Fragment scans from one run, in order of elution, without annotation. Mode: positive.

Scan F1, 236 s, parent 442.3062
s (50-100%) at m/z 442.3002.
m (10-50%) at m/z 103.0732 133.0839 147.1008 175.0970 373.2255.
w (0-10%) at m/z 123.0797 157.0884 161.1183 221.1211 235.1406 237.1540 249.0817 303.1158 369.1423 407.2478 426.2794 440.4461.

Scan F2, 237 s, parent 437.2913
s (50-100%) at m/z 435.2376 435.2650.
m (10-50%) at m/z 117.0704 123.0476 125.0627 145.0891 154.0162 167.1034 215.1056 220.0971 233.1156 255.1110 311.0418 318.1295 321.1687 332.0807 404.2017 417.2624.

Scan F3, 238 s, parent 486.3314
s (50-100%) at m/z 486.3279.
m (10-50%) at m/z 103.0761 147.1015 188.1053 451.2552.
w (0-10%) at m/z 91.0541 106.0840 109.0989 111.0785 133.0894 149.1156 151.0672 155.1112 156.1007 169.0132 229.1551 251.1350 279.8623.

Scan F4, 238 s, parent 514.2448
s (50-100%) at m/z 497.2101.
m (10-50%) at m/z 150.0596 155.0683 175.0504 217.1037 218.1106 219.0747 281.1114 282.1155 323.1709 343.1565 391.1527 498.2147 499.2364 514.2379.
w (0-10%) at m/z 113.0601 124.0730 301.1082.

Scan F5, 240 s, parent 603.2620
s (50-100%) at m/z 365.1341.
m (10-50%) at m/z 239.1268 261.1070 333.2592 363.1810 366.1363 367.1357.
w (0-10%) at m/z 123.0432 123.0828 141.1081 146.0896 155.0988 257.1505 288.0905 289.1308 337.1248 433.1776 468.0237.

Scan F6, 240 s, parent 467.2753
s (50-100%) at m/z 467.2689.
m (10-50%) at m/z 112.0803 121.0377 164.0986 165.0919 227.1259 228.1271 251.1221 261.1066 262.1246 289.1646 291.1559 293.1405 312.0614 449.2607 465.2598.
w (0-10%) at m/z 133.0825 155.0839.

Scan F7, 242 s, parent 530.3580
s (50-100%) at m/z 103.0758 117.0875 134.0912 147.0998 149.1306 153.0972 167.1059 175.1338 187.0405 239.0775 255.1649 261.1057 376.0461 419.2279 447.9885 475.2946 527.1906 528.1883.

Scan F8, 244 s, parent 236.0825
s (50-100%) at m/z 163.0743 236.0794.
w (0-10%) at m/z 105.0328 111.0429 117.0894 123.0431 139.0070 145.0165 155.0683 163.0276 166.9980 214.0853 223.0705.

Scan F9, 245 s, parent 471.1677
s (50-100%) at m/z 261.1084.
m (10-50%) at m/z 109.0325 120.0905 130.0677 137.1241 151.1136 193.1256 227.1310 231.1669 236.0745 243.1186 261.0356 262.1113 273.0625 315.1684 317.2118 416.1070 453.2150.

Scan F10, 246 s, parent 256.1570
s (50-100%) at m/z 163.0746.
m (10-50%) at m/z 105.0333 117.0915 164.0765.
w (0-10%) at m/z 106.0350 118.0902 123.0808 145.0655 206.0890 239.1292.

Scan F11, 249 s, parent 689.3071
s (50-100%) at m/z 689.2977.
w (0-10%) at m/z 107.0495 149.0945 221.1279 279.1744 311.1123 340.7121 361.2328 409.0451 413.2524 419.2612 433.2166 434.2227 526.2522 593.7038 630.3305 665.5709 682.0350.

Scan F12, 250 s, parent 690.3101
s (50-100%) at m/z 690.3007.
m (10-50%) at m/z 121.1037 133.0628 142.0948 175.1141 181.1201 193.1286 197.0998 247.1311 343.1938 349.1917 353.2402 365.1305 459.2485 477.0221 504.4939 558.3477 687.3398.

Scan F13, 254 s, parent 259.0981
s (50-100%) at m/z 105.0341 163.0801 219.2131 257.2450.
m (10-50%) at m/z 99.0558 125.0948 138.9765 151.1062 160.9796 164.0766 165.0789 190.9930 195.1756 207.1358 210.0359 216.2033 221.1129.

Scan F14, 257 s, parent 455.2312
s (50-100%) at m/z 113.9656 286.2005 358.2608 379.2570 419.2484 453.2479 453.2781.
m (10-50%) at m/z 99.0419 125.0982 160.9896 166.0820 173.1243 223.1232 267.1110 317.1940 339.0989 421.2537 435.2336.

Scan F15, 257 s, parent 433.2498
s (50-100%) at m/z 245.1370.
m (10-50%) at m/z 97.0967 144.0757 189.1125 223.0883 227.1256 228.1295 237.1418 246.1417 259.1605 275.1290 313.2301 397.2200 398.2321 415.2307 416.2312 433.2485.
w (0-10%) at m/z 129.0516.

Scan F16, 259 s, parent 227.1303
s (50-100%) at m/z 227.1264.
m (10-50%) at m/z 125.0962 171.1024 181.9504 209.1519.
w (0-10%) at m/z 109.0988 113.0590 123.0387 123.0806 132.0500 135.0818 151.0720 151.1160 157.9817 163.1485 163.9389 189.1119 191.1138.

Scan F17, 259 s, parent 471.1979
s (50-100%) at m/z 227.0584.
m (10-50%) at m/z 124.0818 179.0282 188.0725 209.0474 209.1026 213.1097 223.0891 263.0802 313.1860 322.6596 357.1385 451.2799 468.2236 468.2707 469.1985 469.2701 469.3256.

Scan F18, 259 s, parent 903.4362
s (50-100%) at m/z 471.1884.
m (10-50%) at m/z 227.0587 245.0670 263.0764 283.0840 301.0922 319.0994 472.1946 903.4232.
w (0-10%) at m/z 131.0839 167.0844 175.0733 209.0410 235.1467 241.0717 246.0714 473.2022 477.1972.

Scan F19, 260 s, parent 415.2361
s (50-100%) at m/z 415.2311.
m (10-50%) at m/z 171.1022 181.0503 189.1105 227.1281 397.2188.
w (0-10%) at m/z 107.0836 125.0941 143.1037 172.1122 228.1288 328.1973 379.2103 379.2469 383.2010 395.2565 399.2435 409.1692.

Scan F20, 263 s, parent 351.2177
s (50-100%) at m/z 158.1167 193.1034 213.0750 235.0644 258.1078 349.1996.
m (10-50%) at m/z 143.0989 201.1252 209.1164 218.1105 219.1729 237.1142 250.1461 271.1962 273.2037 327.0349 333.6875 349.0855.

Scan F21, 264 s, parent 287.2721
s (50-100%) at m/z 226.2153.
m (10-50%) at m/z 270.2447 285.2747.
w (0-10%) at m/z 111.1151 113.0569 117.0897 141.9596 201.0040 205.1945 215.2163 225.8593 227.2195 228.2289 235.0888 245.9757 255.1173 268.2543 270.1953.

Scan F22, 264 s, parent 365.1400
s (50-100%) at m/z 123.0828 363.1788 363.2162.
m (10-50%) at m/z 93.0665 107.0527 123.0431 124.0951 133.0962 156.1106 163.1536 191.1414 223.0742 229.1309 232.1714 254.1560 256.1249 259.1374 261.1062.

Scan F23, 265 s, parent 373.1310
s (50-100%) at m/z 373.1265.
m (10-50%) at m/z 229.1391 325.0309 371.2401.
w (0-10%) at m/z 95.0874 109.0998 115.0549 132.0592 153.0171 161.0123 231.1470 267.0672 273.1019 313.0687 321.2470 323.0652 343.0801 358.0950.

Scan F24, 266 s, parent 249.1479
s (50-100%) at m/z 247.1278.
m (10-50%) at m/z 99.0441 109.1053 210.1111 238.1044.
w (0-10%) at m/z 107.0837 125.0970 133.0551 145.1015 151.1065 167.0676 168.1100 183.0034 200.0275 204.0999 213.1247 214.1505 232.2052.

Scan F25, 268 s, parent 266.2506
s (50-100%) at m/z 106.0609 236.2328 246.1256 248.2371.
m (10-50%) at m/z 95.0816 109.1010 122.0640 123.1138 156.9764 183.0866 201.1226 205.1918 223.2021 234.2253 243.1093 251.1607 264.2345.

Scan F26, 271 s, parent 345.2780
s (50-100%) at m/z 226.2153.
m (10-50%) at m/z 163.0747 227.2177 345.2730.
w (0-10%) at m/z 105.0334.

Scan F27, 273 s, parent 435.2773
s (50-100%) at m/z 229.1351 245.1384 417.2096 433.2507.
m (10-50%) at m/z 121.1013 155.1062 173.0772 189.1182 191.1084 195.1339 205.1604 209.1324 227.1226 346.2238 377.2076 398.2439 399.2420 400.2421.

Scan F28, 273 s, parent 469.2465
s (50-100%) at m/z 109.0636 143.0370 151.1111 181.0771 184.0993 191.1469 244.1208 245.0909 257.0804 275.1493 283.1617 383.1659 431.1741 431.2805 435.2765 436.2087 449.2182 463.3128.

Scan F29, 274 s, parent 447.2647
s (50-100%) at m/z 241.1401 429.2461.
m (10-50%) at m/z 93.0723 105.0361 149.0592 227.1262 242.1479 245.1389 259.1557 260.1534 411.2347 430.2477 431.2467 433.2036 447.2668.
w (0-10%) at m/z 183.1161 247.1440 301.2014.

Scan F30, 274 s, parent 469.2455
s (50-100%) at m/z 469.2406.
m (10-50%) at m/z 225.1101 415.2483 419.2834 467.2209.
w (0-10%) at m/z 107.0877 131.0832 199.1228 242.0874 294.1797 308.8088 319.1446 327.2004 331.2147 368.0928 416.2415 443.1919 467.2639.

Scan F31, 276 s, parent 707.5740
s (50-100%) at m/z 365.2750.
m (10-50%) at m/z 240.2319 262.2098 307.2713 343.2956 366.2751 704.5509.
w (0-10%) at m/z 126.0518 137.0916 231.1246 241.2351 275.1759 365.1251 372.2010 381.2383 533.4137 538.6381 637.2271.

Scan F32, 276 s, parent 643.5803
s (50-100%) at m/z 240.2293 343.2937.
m (10-50%) at m/z 241.2328 274.1873 301.2794 344.2977 345.3083.
w (0-10%) at m/z 125.0583 131.0468 203.1011 219.1043 267.0510 365.2713 367.2656 417.2563 438.7207 460.2115 643.5756.

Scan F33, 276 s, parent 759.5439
s (50-100%) at m/z 240.2312 343.2948.
m (10-50%) at m/z 143.0728 150.1011 203.1039 214.1270 221.1337 241.2343 299.1657 344.3003 365.2756 435.2587 489.2840 534.1578 570.8565 623.3711.
w (0-10%) at m/z 110.0771 183.1727.

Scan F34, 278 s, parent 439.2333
s (50-100%) at m/z 135.0806 171.9829 178.9643 186.2202 228.1568 239.0375 243.1450 261.1350 266.0575 323.1775 366.1193 376.0962 389.2295 410.3240 419.2522 436.2231 436.2797 437.2498.

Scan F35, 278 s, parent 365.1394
s (50-100%) at m/z 365.1353.
m (10-50%) at m/z 105.0693 349.2097.
w (0-10%) at m/z 94.0723 109.0677 113.0928 135.1130 142.0922 168.1225 181.0797 183.1321 201.1590 221.1166 240.1577 285.0780 291.1930 300.1668 311.1573.

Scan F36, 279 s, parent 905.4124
s (50-100%) at m/z 111.0428 137.0588 139.0538 163.1129 182.1085 252.0998 257.1026 299.1619 343.1894 355.1815 455.1919 579.0889 689.3121 736.9057 777.3557 802.9299 865.0254 885.8137.

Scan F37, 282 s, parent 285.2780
s (50-100%) at m/z 240.2302.
m (10-50%) at m/z 94.0705 106.0889 109.1026 131.1128 163.1487 173.1558 178.1702 186.1065 191.1663 203.1776 215.2009 231.0944 241.2305 243.2321 251.1950 267.1875 283.1481.

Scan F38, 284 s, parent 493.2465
s (50-100%) at m/z 337.2125 455.2469 491.2541 491.2943.
m (10-50%) at m/z 105.0687 109.0242 135.0792 155.0980 188.1026 220.1650 222.1015 237.1174 279.1344 297.2327 315.1508 319.1710 459.3004 483.5617.

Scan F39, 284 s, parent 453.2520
s (50-100%) at m/z 209.1130 227.1220.
m (10-50%) at m/z 95.0836 143.0856 162.0965 163.1182 167.0315 185.1178 215.1085 219.1661 228.1340 233.1238 243.0163 244.0930 247.1715 265.1537 302.0508 394.2904.

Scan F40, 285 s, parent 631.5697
s (50-100%) at m/z 316.2826.
m (10-50%) at m/z 250.2538 280.2659 298.2720 317.2861.
w (0-10%) at m/z 171.0093 201.1225 234.0810 237.1265 281.2629 299.2738 338.2757 378.2395 401.9266 427.2325 481.7796 515.2903 615.3326.

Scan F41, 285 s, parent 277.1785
s (50-100%) at m/z 277.1754.
m (10-50%) at m/z 103.0528 106.0656 110.0625 120.0796 123.0675 145.0965 149.1308 153.1366 175.0840 197.2169 219.1572 221.1514 231.9263 264.1090 275.1622.
w (0-10%) at m/z 250.2520 257.2413.

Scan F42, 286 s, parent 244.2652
s (50-100%) at m/z 244.2616.
m (10-50%) at m/z 227.2018.
w (0-10%) at m/z 109.1010 141.9620 147.0139 155.0270 161.0628 166.0692 174.0516 181.9959 186.0576 201.0683 209.1493 210.0748 211.1293 226.0775 226.9573 233.1055.

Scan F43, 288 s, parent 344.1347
s (50-100%) at m/z 163.0737.
m (10-50%) at m/z 105.0321 106.0378 112.0466 113.0590 145.0167 146.0199 155.0674 163.0224 164.0335 170.1575 240.2310 251.0800 252.0807 254.2467 270.2770 273.0643 309.2019.

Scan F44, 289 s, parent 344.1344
s (50-100%) at m/z 105.0329 155.0693 163.0759 240.2296.
m (10-50%) at m/z 133.0985 137.0938 141.0869 145.0158 163.0267 206.0413 214.0833 251.0746 255.0519 255.2698 273.0595 291.0663 326.2085 328.2134.

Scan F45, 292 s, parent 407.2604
s (50-100%) at m/z 121.0386 389.2405.
m (10-50%) at m/z 141.0964 163.1639 177.9234 189.1375 195.1257 225.1101 227.1671 235.1377 242.1431 249.1447 251.0815 257.1124 293.0963 315.1790 355.2194 405.2497.

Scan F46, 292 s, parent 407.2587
s (50-100%) at m/z 389.2394.
m (10-50%) at m/z 95.0835 109.0615 121.0362 173.1478 179.1453 211.0311 225.0504 233.1723 235.0035 248.0913 250.1530 305.0470 341.1853 365.1425 390.2468 405.2221 405.2552.

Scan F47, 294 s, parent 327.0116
s (50-100%) at m/z 98.9838.
m (10-50%) at m/z 174.9914 285.2760 286.2736.
w (0-10%) at m/z 95.0855 110.1042 163.1080 176.9880 179.1453 193.0179 249.2544 250.9955 275.1988 291.1423 293.2109 311.1866 311.2171 325.1986.

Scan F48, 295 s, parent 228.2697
s (50-100%) at m/z 228.2669.
m (10-50%) at m/z 105.0342 105.0729 114.9686 135.0716 146.0874 151.1137 156.1406 161.0175 163.1487 163.9423 175.1104 181.9504 209.1092 209.1552 210.1225 215.1086 226.1495.

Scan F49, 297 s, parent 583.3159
s (50-100%) at m/z 583.3089.
m (10-50%) at m/z 581.3359.
w (0-10%) at m/z 125.0961 151.1136 212.1301 219.1367 229.0859 265.2250 287.1802 321.2080 363.2039 369.1522 397.2228 399.2011 399.2388 469.9183 567.3143 580.3526.

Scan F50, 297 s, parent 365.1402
s (50-100%) at m/z 365.1353.
m (10-50%) at m/z 348.2521.
w (0-10%) at m/z 94.0627 95.0826 101.0584 113.1119 130.0677 141.1294 187.0815 221.1307 224.1268 243.0970 271.1342 307.1028 324.1973 346.1564 349.2455 363.2531.

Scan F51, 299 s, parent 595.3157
s (50-100%) at m/z 595.3120.
m (10-50%) at m/z 593.3315.
w (0-10%) at m/z 87.0433 147.0791 149.1018 159.1335 204.0942 213.0318 259.0737 289.1886 322.1960 349.2458 365.2037 367.1554 372.1783 537.6930 557.3531 592.3362.

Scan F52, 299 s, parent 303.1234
s (50-100%) at m/z 303.1203.
w (0-10%) at m/z 105.0374 109.0658 109.1011 122.1056 129.0517 149.0663 164.1152 169.1427 173.0434 193.0457 203.0531 256.1985 263.1538 267.1584 267.2332 269.2325 286.2816.

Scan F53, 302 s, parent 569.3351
s (50-100%) at m/z 569.3283.
m (10-50%) at m/z 553.3362 567.3088 567.3506.
w (0-10%) at m/z 113.0592 117.0705 155.1064 194.9176 205.1179 209.1093 210.1571 227.1297 231.1278 398.2405 535.3423 536.9971 553.2836 554.3364.

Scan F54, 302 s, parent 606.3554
s (50-100%) at m/z 401.2136 553.2966 571.3074.
m (10-50%) at m/z 125.0958 139.0723 189.1125 213.1112 227.1264 383.2030 397.2168 402.2196 415.2301 554.2994 572.3185 573.3128 589.3225 603.3254 606.3497.

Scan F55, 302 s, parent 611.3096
s (50-100%) at m/z 611.3038.
w (0-10%) at m/z 127.0740 147.1138 211.0936 211.1265 227.1199 231.0854 267.1527 313.2091 364.2201 387.9954 401.2082 423.2496 437.0316 573.3258 595.3365 608.3436 609.3124.

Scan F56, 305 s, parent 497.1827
s (50-100%) at m/z 497.1771.
m (10-50%) at m/z 495.3084.
w (0-10%) at m/z 123.0822 124.0818 142.0662 147.1151 149.0870 157.0809 184.9852 204.1024 209.1104 210.1540 253.1531 261.1129 267.1646 271.1635 477.3069 479.2650.

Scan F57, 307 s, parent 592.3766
s (50-100%) at m/z 387.2351 415.2329.
m (10-50%) at m/z 125.0941 189.1110 227.1274 228.1275 229.1318 293.2068 367.2541 369.2253 397.2183 416.2400 539.3246 557.3294 558.3301 561.3342 575.3372 590.3900.

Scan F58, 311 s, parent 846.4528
s (50-100%) at m/z 415.2099.
m (10-50%) at m/z 119.0844 135.0797 416.2127 432.2370 437.1926.
w (0-10%) at m/z 107.0843 120.0870 281.1378 417.2179 433.2416 438.1949.

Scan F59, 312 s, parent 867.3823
s (50-100%) at m/z 453.1662.
m (10-50%) at m/z 449.2534 454.1688 455.1676.
w (0-10%) at m/z 119.0829 219.1483 250.0900 268.2588 283.1680 318.2110 388.8728 430.2664 437.1903 450.2538 453.2422 453.3259 682.2143 864.5488.

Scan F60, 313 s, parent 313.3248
s (50-100%) at m/z 313.3205.
m (10-50%) at m/z 106.0845 149.0570 268.2624 269.2651 279.2322 295.2244.
w (0-10%) at m/z 123.1214 151.1111 155.1087 212.2198 235.0050 247.0961 256.8000 293.2040 295.1899 299.2378 311.1985.

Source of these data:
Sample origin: Homo sapiens
Instrument: maXis
Study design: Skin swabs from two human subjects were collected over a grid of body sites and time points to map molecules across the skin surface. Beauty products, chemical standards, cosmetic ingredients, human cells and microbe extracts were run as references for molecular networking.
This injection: material: skin swab
Dataset: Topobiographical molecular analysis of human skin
